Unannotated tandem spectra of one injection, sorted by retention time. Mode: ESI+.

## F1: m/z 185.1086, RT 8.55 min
mz, Intensity
80.0653, 354
103.0572, 362
114.9538, 354
128.9629, 378
153.0582, 354
154.0472, 370
155.0600, 873
169.0744, 999
170.0897, 393
171.0925, 511

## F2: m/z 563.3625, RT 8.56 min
mz, Intensity
98.1307, 280
108.0856, 327
131.0530, 304
172.0912, 315
282.2788, 280
387.2698, 280
513.4589, 286
560.3764, 345
561.3990, 999
561.4678, 368

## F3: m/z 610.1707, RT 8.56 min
mz, Intensity
147.0652, 503
239.0981, 920
266.9961, 999
268.0292, 527
299.0576, 582
355.0716, 787
356.0574, 716
419.0046, 614
607.2981, 614
608.4089, 543

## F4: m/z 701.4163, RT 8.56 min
mz, Intensity
165.0522, 580
176.1436, 569
228.1454, 645
249.2177, 602
257.1508, 612
275.1468, 623
292.1401, 602
320.1534, 891
510.2212, 623
699.4769, 999

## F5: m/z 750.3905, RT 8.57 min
mz, Intensity
261.1495, 126
521.2455, 124
568.8635, 120
693.3437, 252
694.3499, 130
695.3516, 144
709.3842, 999
710.3788, 615
711.3739, 524
712.3873, 197

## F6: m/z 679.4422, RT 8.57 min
mz, Intensity
122.0753, 448
149.0926, 637
511.2638, 999
538.3929, 425
551.3393, 464
567.3279, 574
607.3766, 464
623.3826, 771
677.4402, 786
677.4739, 842

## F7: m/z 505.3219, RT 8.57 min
mz, Intensity
204.1893, 585
247.1795, 494
331.2015, 474
431.3138, 525
437.2409, 464
464.3556, 444
465.3206, 656
502.3766, 464
503.3105, 999
503.3747, 484

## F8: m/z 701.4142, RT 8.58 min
mz, Intensity
149.0707, 635
173.0560, 931
200.1368, 635
242.1176, 715
320.1483, 976
416.2041, 999
640.4474, 885
665.3739, 760
699.4722, 840
699.5482, 840

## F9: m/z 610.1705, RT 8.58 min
mz, Intensity
149.0442, 238
221.0905, 483
225.0415, 281
266.9967, 596
281.0504, 370
285.0125, 360
299.0640, 248
355.0699, 999
400.9814, 301
608.4353, 251

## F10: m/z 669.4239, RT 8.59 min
mz, Intensity
151.1215, 805
175.1333, 983
192.1730, 999
318.7871, 902
498.3013, 789
553.3384, 789
615.3688, 983
629.3711, 886
634.4595, 821
665.5947, 821

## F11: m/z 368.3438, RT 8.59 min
mz, Intensity
48.9069, 168
102.0956, 270
126.0914, 164
145.1072, 168
171.1030, 171
175.1201, 181
200.1640, 280
201.1687, 325
231.1707, 181
284.2935, 999

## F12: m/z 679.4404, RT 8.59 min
mz, Intensity
265.9640, 461
343.0749, 559
399.1240, 545
495.2747, 559
511.2568, 636
512.2704, 768
567.3229, 908
607.3937, 531
623.3785, 999
676.5046, 524

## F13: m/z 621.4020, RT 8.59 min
mz, Intensity
134.0918, 964
170.1515, 824
174.1233, 841
194.0982, 999
224.0498, 859
340.3704, 824
539.9412, 824
553.3998, 841
618.5675, 841
619.4230, 929

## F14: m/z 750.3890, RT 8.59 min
mz, Intensity
272.1506, 83
409.7726, 80
447.1686, 76
481.2814, 84
693.3514, 310
695.3510, 188
709.3775, 999
710.3798, 570
711.3765, 460
712.3721, 190

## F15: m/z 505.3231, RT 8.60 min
mz, Intensity
97.0689, 544
102.0936, 531
138.9357, 620
165.1417, 632
169.9724, 683
184.9010, 506
345.1756, 531
372.1562, 518
449.2460, 645
503.4201, 999

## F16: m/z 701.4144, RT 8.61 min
mz, Intensity
62.9123, 788
167.9750, 830
178.0692, 788
281.0582, 774
286.0116, 901
528.3381, 999
576.9048, 845
588.3436, 985
618.3347, 802
669.9406, 816

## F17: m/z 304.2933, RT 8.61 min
mz, Intensity
91.0599, 376
105.0692, 397
132.9946, 349
150.0834, 417
161.0797, 322
171.9763, 417
204.1807, 342
212.2377, 897
274.1605, 335
304.2966, 999

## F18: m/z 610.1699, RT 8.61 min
mz, Intensity
147.0657, 397
149.0484, 673
221.0855, 476
239.0955, 409
266.9995, 805
281.0507, 999
283.0518, 341
355.0696, 692
356.0674, 621
400.9830, 360

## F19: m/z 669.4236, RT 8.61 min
mz, Intensity
150.8964, 965
192.1426, 861
230.1324, 878
265.9672, 827
373.0167, 861
501.3894, 792
509.2819, 844
573.5060, 792
632.6307, 999
661.8087, 878

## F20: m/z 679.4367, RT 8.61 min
mz, Intensity
343.0771, 409
399.1383, 740
400.1280, 542
511.2598, 999
512.2655, 361
551.3234, 433
567.3212, 493
568.3386, 403
676.4694, 379
677.4844, 589

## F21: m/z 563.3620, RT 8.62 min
mz, Intensity
111.1174, 686
241.8915, 760
340.0656, 671
375.2342, 671
413.3135, 850
548.8015, 954
553.8581, 701
561.3814, 999
561.4058, 894
561.8572, 835

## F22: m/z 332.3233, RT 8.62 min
mz, Intensity
91.0508, 422
123.1088, 474
137.9544, 327
185.1203, 491
240.2692, 999
244.1285, 327
270.1448, 353
292.7390, 344
329.2808, 474
330.3218, 370

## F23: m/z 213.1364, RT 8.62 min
mz, Intensity
112.0635, 341
156.0693, 410
158.0947, 380
171.0915, 364
182.0782, 364
183.0911, 999
184.0914, 705
186.0894, 356
195.0816, 403
201.1574, 349

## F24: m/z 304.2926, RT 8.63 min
mz, Intensity
91.0535, 310
106.0669, 250
158.0976, 235
171.1186, 235
181.1072, 305
198.1314, 270
212.2375, 999
213.2407, 245
261.1237, 310
272.1079, 245

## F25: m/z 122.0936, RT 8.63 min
mz, Intensity
59.0090, 202
93.0597, 194
102.0232, 170
106.0650, 543
107.0750, 999
108.0794, 194
122.0965, 686

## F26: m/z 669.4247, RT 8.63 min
mz, Intensity
122.1017, 594
132.0963, 657
133.0956, 607
213.1477, 632
443.2670, 632
495.0099, 620
647.4042, 695
667.4105, 999
667.6038, 620
667.7787, 721

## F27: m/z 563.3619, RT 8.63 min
mz, Intensity
137.1304, 730
171.1004, 760
208.0325, 760
310.3009, 850
425.8130, 790
451.2368, 864
561.3605, 999
561.3996, 775
561.5038, 880
561.7036, 745

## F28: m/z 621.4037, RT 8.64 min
mz, Intensity
129.9956, 743
175.1201, 628
240.9637, 654
293.0763, 691
330.3327, 602
335.2781, 691
618.6119, 615
619.3726, 704
619.4221, 858
619.5846, 999

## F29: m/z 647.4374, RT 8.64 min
mz, Intensity
232.1174, 219
235.0040, 232
367.1355, 232
370.7483, 223
423.2071, 295
479.2726, 282
535.3298, 999
536.3336, 552
591.3969, 367
608.4275, 379

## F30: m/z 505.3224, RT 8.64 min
mz, Intensity
95.0848, 657
102.0875, 753
109.1040, 698
174.1285, 725
313.1723, 643
340.1317, 643
421.2254, 685
502.3177, 808
503.3192, 999
503.4057, 876

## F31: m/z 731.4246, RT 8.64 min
mz, Intensity
423.2048, 361
507.4913, 325
587.2855, 457
619.3152, 915
620.3109, 704
643.3761, 337
653.4345, 325
675.3820, 999
676.3898, 475
682.8350, 361

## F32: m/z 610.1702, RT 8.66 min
mz, Intensity
221.0846, 622
239.0931, 521
267.0007, 786
281.0507, 550
285.0093, 620
299.0573, 434
355.0682, 962
356.0717, 509
357.0672, 440
608.4140, 999

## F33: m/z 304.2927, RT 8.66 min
mz, Intensity
91.0529, 470
106.0692, 139
148.8617, 133
157.0307, 154
159.1102, 154
176.1012, 142
205.1430, 130
212.2355, 999
290.1870, 145
302.2872, 168

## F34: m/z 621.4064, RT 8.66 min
mz, Intensity
161.1301, 161
185.1310, 149
226.1400, 164
340.3591, 264
573.3865, 152
618.1547, 188
618.3888, 219
619.1414, 191
619.4020, 155
621.4081, 999

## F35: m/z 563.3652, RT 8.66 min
mz, Intensity
117.0718, 343
226.9439, 678
389.2539, 350
439.3573, 371
478.7648, 378
506.3572, 357
557.7759, 357
560.4161, 364
561.3951, 999
561.4493, 357

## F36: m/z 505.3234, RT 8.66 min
mz, Intensity
107.0987, 483
109.0975, 516
133.1047, 593
144.8434, 483
149.1387, 670
151.1532, 593
215.1369, 593
278.2057, 604
480.1813, 549
503.3372, 999

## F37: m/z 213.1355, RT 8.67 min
mz, Intensity
144.0827, 413
156.0879, 672
169.0784, 525
170.0812, 439
171.0992, 999
172.1137, 560
183.0863, 396
184.1017, 431
195.0901, 422
198.1285, 594

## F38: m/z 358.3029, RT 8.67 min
mz, Intensity
107.0843, 91
166.1817, 158
231.1534, 87
234.9063, 106
335.6643, 85
336.7080, 89
340.2600, 85
342.2732, 372
344.2847, 95
358.3077, 999

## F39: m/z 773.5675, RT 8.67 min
mz, Intensity
149.0447, 278
194.1369, 186
195.1532, 212
219.1745, 999
267.0009, 199
303.1667, 316
355.0710, 221
357.0723, 186
359.0345, 395
771.4936, 215

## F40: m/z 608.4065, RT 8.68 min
mz, Intensity
147.0660, 468
149.0470, 620
221.0843, 523
239.0909, 352
267.0002, 484
281.0517, 417
285.0075, 753
299.0600, 478
355.0678, 999
356.0674, 440

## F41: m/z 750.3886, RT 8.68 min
mz, Intensity
653.3278, 108
685.4371, 78
693.3437, 195
694.3560, 179
695.3380, 151
709.3802, 999
710.3807, 596
711.3776, 612
712.3777, 227
713.3777, 133

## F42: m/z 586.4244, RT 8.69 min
mz, Intensity
251.0717, 151
306.1227, 358
362.1838, 642
363.1894, 163
418.2476, 733
419.2464, 148
474.3120, 999
475.3171, 401
476.3158, 158
530.3686, 198

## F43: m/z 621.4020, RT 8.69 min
mz, Intensity
188.0126, 583
219.1667, 619
226.9517, 631
313.2987, 595
435.1992, 571
455.2012, 785
511.2591, 916
616.8699, 583
618.4333, 999
619.4008, 702

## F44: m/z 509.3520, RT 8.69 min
mz, Intensity
142.0638, 261
145.1118, 304
155.0632, 250
217.1617, 310
232.8029, 277
243.1248, 386
269.8501, 310
279.1535, 277
369.3236, 266
507.3257, 999

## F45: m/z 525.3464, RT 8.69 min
mz, Intensity
122.0971, 690
137.1302, 648
187.1458, 563
245.1743, 549
379.2387, 690
483.4183, 577
506.2629, 619
523.3876, 999
523.4534, 887
523.4965, 563

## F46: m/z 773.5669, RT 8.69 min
mz, Intensity
163.1069, 168
219.1731, 999
220.1781, 266
225.0429, 319
281.0458, 147
285.0020, 153
299.0622, 214
355.0665, 341
359.0242, 143
771.5102, 131

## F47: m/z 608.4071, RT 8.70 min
mz, Intensity
147.0657, 674
149.0431, 550
221.0823, 674
239.0941, 508
266.9987, 751
281.0507, 568
285.0089, 753
299.0626, 476
355.0672, 999
400.9818, 545

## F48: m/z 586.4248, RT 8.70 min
mz, Intensity
306.1235, 462
362.1871, 399
363.1898, 134
418.2480, 496
419.2503, 127
474.3095, 999
475.3139, 385
476.3179, 100
530.3698, 265
531.3766, 138

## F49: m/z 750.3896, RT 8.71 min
mz, Intensity
147.1184, 90
251.0926, 104
445.2008, 74
653.3215, 129
693.3509, 167
694.3458, 113
709.3793, 999
710.3823, 479
711.3824, 546
712.3768, 324

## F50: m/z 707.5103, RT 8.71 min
mz, Intensity
122.0963, 999
123.0970, 156
169.1352, 69
362.1841, 135
418.2513, 160
474.3085, 202
530.3712, 175
531.3815, 150
586.4333, 199
587.4263, 94

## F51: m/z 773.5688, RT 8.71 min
mz, Intensity
147.0701, 273
186.1281, 258
219.1732, 999
223.0628, 360
299.0581, 348
341.0302, 270
355.0682, 316
356.0706, 348
455.2817, 248
771.4703, 292

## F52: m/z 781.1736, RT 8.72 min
mz, Intensity
265.9541, 415
300.0754, 430
301.0583, 438
355.0688, 738
357.0631, 999
359.0270, 438
456.3951, 423
533.3199, 430
625.3925, 500
779.4985, 899

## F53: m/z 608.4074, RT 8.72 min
mz, Intensity
147.0653, 408
149.0425, 640
221.0818, 442
266.9991, 999
281.0496, 492
285.0102, 649
286.0067, 333
299.0604, 572
355.0718, 651
356.0699, 606

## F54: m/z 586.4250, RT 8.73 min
mz, Intensity
226.0964, 110
250.0609, 120
306.1264, 311
362.1870, 405
363.1918, 127
418.2484, 485
419.2536, 117
474.3117, 999
475.3193, 409
530.3738, 272

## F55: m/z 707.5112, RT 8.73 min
mz, Intensity
122.0968, 999
123.0950, 227
418.2480, 195
419.2441, 121
474.3105, 330
475.3147, 145
530.3751, 258
586.4301, 128
587.4438, 115
705.4894, 181

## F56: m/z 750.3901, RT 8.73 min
mz, Intensity
164.1423, 108
586.4340, 73
693.3434, 131
694.3542, 98
695.3482, 120
709.3788, 999
710.3821, 441
711.3773, 447
712.3819, 188
713.3951, 119

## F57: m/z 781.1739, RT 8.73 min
mz, Intensity
94.1111, 480
122.0991, 999
148.0592, 426
149.0441, 465
225.0623, 472
266.9973, 488
355.0501, 628
357.0622, 503
418.2498, 806
429.1053, 519

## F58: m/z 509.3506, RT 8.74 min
mz, Intensity
213.1653, 468
233.0677, 459
277.9173, 405
335.2492, 396
408.7702, 459
469.3865, 405
474.2599, 405
493.2848, 702
506.3355, 468
507.3387, 999

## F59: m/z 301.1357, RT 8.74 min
mz, Intensity
91.0527, 342
131.0736, 350
133.0819, 321
154.0769, 471
182.0983, 350
184.1414, 371
198.1259, 549
211.1086, 442
212.2386, 999
257.2116, 328

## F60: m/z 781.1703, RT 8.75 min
mz, Intensity
122.0926, 756
149.0433, 948
225.0470, 881
227.0439, 965
282.0476, 999
299.0716, 957
300.0562, 789
341.0213, 864
355.0738, 856
779.5090, 848

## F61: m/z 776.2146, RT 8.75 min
mz, Intensity
219.1719, 552
223.0633, 484
225.0422, 518
281.0492, 664
285.0107, 432
299.0598, 662
341.0266, 620
355.0693, 999
356.0697, 899
773.5820, 542

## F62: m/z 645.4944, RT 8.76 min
mz, Intensity
147.1135, 64
265.9540, 68
322.9797, 66
530.3701, 145
548.9830, 68
608.4203, 999
609.4188, 82
642.4281, 97
643.4250, 67
645.4915, 68

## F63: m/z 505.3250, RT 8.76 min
mz, Intensity
105.0712, 516
107.0225, 527
107.0867, 505
123.1176, 494
185.8846, 582
291.1541, 801
388.3003, 582
389.1911, 571
468.3224, 560
503.4081, 999

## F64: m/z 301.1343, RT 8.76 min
mz, Intensity
91.0554, 999
160.1085, 438
162.9010, 428
166.1714, 438
171.8431, 457
189.1553, 504
204.1749, 476
212.2349, 704
240.1702, 485
245.7420, 457

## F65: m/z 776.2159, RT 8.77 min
mz, Intensity
207.0299, 432
219.1716, 363
223.0639, 539
225.0424, 495
281.0526, 649
299.0590, 576
355.0681, 999
356.0659, 458
429.0907, 360
773.5790, 374

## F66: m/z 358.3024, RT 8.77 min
mz, Intensity
150.8352, 141
174.0906, 156
201.0248, 120
230.1597, 169
245.1750, 223
293.9763, 118
329.2676, 145
342.2779, 999
343.2812, 337
344.2913, 145

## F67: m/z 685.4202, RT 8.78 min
mz, Intensity
147.0647, 398
207.0303, 320
221.0833, 220
225.0439, 384
299.0649, 303
341.0194, 412
343.0022, 260
355.0724, 283
359.0298, 326
685.4289, 999

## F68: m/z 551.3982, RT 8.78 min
mz, Intensity
108.0814, 731
133.0932, 536
138.8675, 585
155.0368, 536
163.1449, 524
298.0135, 561
331.1650, 536
344.1443, 633
369.1975, 597
551.3995, 999

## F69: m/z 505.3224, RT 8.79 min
mz, Intensity
95.0828, 821
176.1091, 874
240.1054, 999
274.2065, 785
280.2910, 910
285.2545, 892
299.2587, 928
315.9007, 838
430.9741, 821
503.3230, 999

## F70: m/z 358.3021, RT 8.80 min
mz, Intensity
78.9349, 162
111.0733, 158
230.1500, 190
244.1658, 320
245.1762, 165
327.2650, 190
338.7090, 169
341.8224, 187
342.2771, 999
343.2826, 402

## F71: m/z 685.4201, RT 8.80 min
mz, Intensity
147.0626, 593
221.0856, 831
225.0417, 535
239.0938, 516
281.0504, 535
285.0059, 754
324.9838, 593
341.0183, 999
359.0233, 909
683.4357, 960

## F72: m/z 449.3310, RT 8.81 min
mz, Intensity
133.0291, 297
161.0570, 309
168.0730, 321
186.0965, 327
187.0760, 424
194.0697, 309
197.0990, 345
211.1069, 291
314.1664, 309
447.2919, 999

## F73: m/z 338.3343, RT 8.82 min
mz, Intensity
107.0852, 609
111.1174, 586
135.1217, 597
144.0804, 723
153.0926, 597
166.8907, 700
175.1229, 620
224.1352, 609
256.2675, 999
296.3239, 586

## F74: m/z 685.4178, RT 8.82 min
mz, Intensity
147.0646, 611
211.7985, 360
221.0867, 706
225.0445, 379
226.0333, 417
239.0999, 384
240.0885, 374
341.0173, 999
357.0707, 384
359.0257, 403

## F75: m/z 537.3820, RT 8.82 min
mz, Intensity
121.1074, 743
129.9911, 999
166.1639, 702
221.9752, 689
250.7439, 689
283.0337, 823
318.7894, 946
321.2617, 756
385.9431, 702
535.4022, 662

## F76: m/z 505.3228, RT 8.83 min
mz, Intensity
111.8930, 999
142.0616, 833
156.1989, 782
205.0976, 833
210.0671, 749
240.1488, 816
284.1667, 766
378.7122, 849
389.1914, 733
419.2262, 683

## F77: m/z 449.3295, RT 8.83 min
mz, Intensity
114.0890, 485
133.0291, 524
158.1077, 543
162.1120, 446
171.0640, 562
187.0728, 456
255.1217, 456
289.1642, 592
446.8951, 485
447.2877, 999

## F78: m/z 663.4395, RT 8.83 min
mz, Intensity
290.1059, 500
327.0770, 971
439.2039, 753
440.2149, 572
495.2659, 490
496.2709, 726
551.3287, 790
552.3307, 545
607.3901, 999
661.4545, 681

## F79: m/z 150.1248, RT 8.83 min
mz, Intensity
117.0590, 854
118.0659, 999
120.0805, 773
121.0855, 822
132.0849, 709
134.0964, 789
135.0954, 902
136.0963, 628

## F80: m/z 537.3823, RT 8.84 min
mz, Intensity
106.0713, 691
195.1783, 706
207.8718, 753
272.0258, 691
273.2089, 799
290.2516, 999
344.6728, 768
360.1707, 768
445.2891, 706
535.4272, 676

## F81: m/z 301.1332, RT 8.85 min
mz, Intensity
105.0692, 588
198.1398, 529
199.1356, 852
212.2353, 999
215.1545, 529
226.0413, 509
254.0990, 548
283.1877, 500
285.1471, 509
299.2231, 509

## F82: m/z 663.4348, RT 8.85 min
mz, Intensity
307.1119, 356
327.0781, 267
345.1603, 324
439.1979, 319
495.2677, 732
496.2632, 431
551.3268, 999
552.3286, 281
607.3929, 300
663.4418, 394

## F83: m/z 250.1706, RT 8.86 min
mz, Intensity
84.8673, 527
110.0583, 549
171.0952, 483
184.1061, 450
206.0964, 560
208.1129, 428
232.1052, 626
232.1689, 450
248.1383, 999
248.2288, 450

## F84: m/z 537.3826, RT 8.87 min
mz, Intensity
129.9888, 633
131.1464, 999
260.1630, 689
287.0695, 760
305.1826, 704
319.7794, 689
369.2004, 943
370.2342, 633
394.2415, 802
472.7222, 717

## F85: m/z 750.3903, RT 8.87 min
mz, Intensity
631.4297, 33
693.3511, 142
694.3488, 86
695.3507, 70
696.3477, 39
709.3777, 999
710.3807, 344
711.3796, 320
712.3860, 143
713.3828, 58

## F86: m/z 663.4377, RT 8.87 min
mz, Intensity
345.1655, 333
383.1406, 481
401.2339, 315
495.2643, 886
496.2824, 531
551.3215, 999
552.3312, 382
607.3876, 580
661.4745, 414
663.4408, 886

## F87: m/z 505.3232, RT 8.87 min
mz, Intensity
110.0729, 929
123.1199, 824
137.1374, 964
142.0260, 771
175.0306, 806
203.1383, 876
217.0828, 754
259.1046, 806
371.1624, 841
503.4297, 999

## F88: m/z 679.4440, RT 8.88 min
mz, Intensity
221.0821, 609
355.0670, 421
439.1977, 468
495.2677, 484
551.3298, 445
569.4665, 429
676.4461, 601
676.8721, 437
677.4631, 999
677.6077, 445

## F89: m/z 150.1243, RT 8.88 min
mz, Intensity
51.0185, 407
91.0546, 435
106.0672, 999
108.0774, 509
121.0680, 314
121.0899, 509
127.8667, 444
132.0752, 500
135.0909, 370
150.1268, 398

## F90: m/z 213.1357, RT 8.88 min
mz, Intensity
114.0869, 413
118.0776, 319
120.0758, 319
131.0712, 427
169.0768, 398
171.1061, 999
181.0885, 311
182.0919, 348
183.0923, 304
184.1204, 384

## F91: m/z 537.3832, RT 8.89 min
mz, Intensity
100.0764, 685
232.8639, 697
249.1579, 674
369.2007, 999
370.2119, 801
381.2494, 616
397.3814, 627
426.8295, 639
521.8724, 662
535.3782, 790

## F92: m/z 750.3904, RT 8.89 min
mz, Intensity
387.2115, 91
653.3106, 46
693.3477, 121
694.3500, 67
695.3419, 79
696.3445, 44
709.3762, 999
710.3840, 612
711.3760, 614
712.3717, 230

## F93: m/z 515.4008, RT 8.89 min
mz, Intensity
90.9748, 509
97.0982, 490
142.9573, 545
143.0123, 999
170.0943, 563
207.2351, 445
246.8978, 445
251.1537, 527
320.2528, 463
513.4103, 509

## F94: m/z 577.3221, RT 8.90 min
mz, Intensity
168.9395, 341
222.9509, 242
240.9591, 999
241.9587, 210
242.9550, 256
243.9563, 181
409.1504, 270
411.1450, 261
574.4214, 181
575.3929, 217

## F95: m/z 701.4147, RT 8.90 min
mz, Intensity
158.9667, 328
479.2659, 333
537.3849, 459
589.3093, 611
608.2766, 349
644.3597, 453
645.3646, 944
646.3735, 622
664.3285, 999
699.4427, 355

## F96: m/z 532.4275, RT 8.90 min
mz, Intensity
105.0019, 622
115.0222, 407
129.0736, 415
135.1124, 446
136.1253, 484
143.0155, 999
161.0266, 577
261.2105, 423
529.3939, 484
529.4399, 461

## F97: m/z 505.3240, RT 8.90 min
mz, Intensity
149.1266, 152
188.9282, 172
208.2133, 155
211.1502, 155
259.1429, 182
278.1958, 195
291.2289, 165
503.3118, 245
503.4281, 251
505.3311, 999

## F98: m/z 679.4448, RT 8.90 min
mz, Intensity
439.2018, 237
495.2624, 175
537.3970, 235
551.3314, 201
552.3300, 198
567.3208, 245
568.3278, 177
635.4171, 156
677.4440, 329
679.4442, 999

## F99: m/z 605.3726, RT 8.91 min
mz, Intensity
182.1479, 145
201.1093, 188
266.9905, 148
293.1273, 145
299.0602, 139
537.3917, 999
538.4013, 498
539.3762, 142
603.4138, 153
603.4203, 203

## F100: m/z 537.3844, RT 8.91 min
mz, Intensity
105.0713, 375
111.1173, 388
159.1178, 363
210.0814, 395
367.9978, 388
369.2062, 999
370.2129, 395
427.0993, 375
441.6801, 363
535.3826, 509

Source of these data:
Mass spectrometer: maXis
Dose: 10 µM
Run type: standard
Extract: methanol
Title: NIH Pharmacologically Active Library
Repository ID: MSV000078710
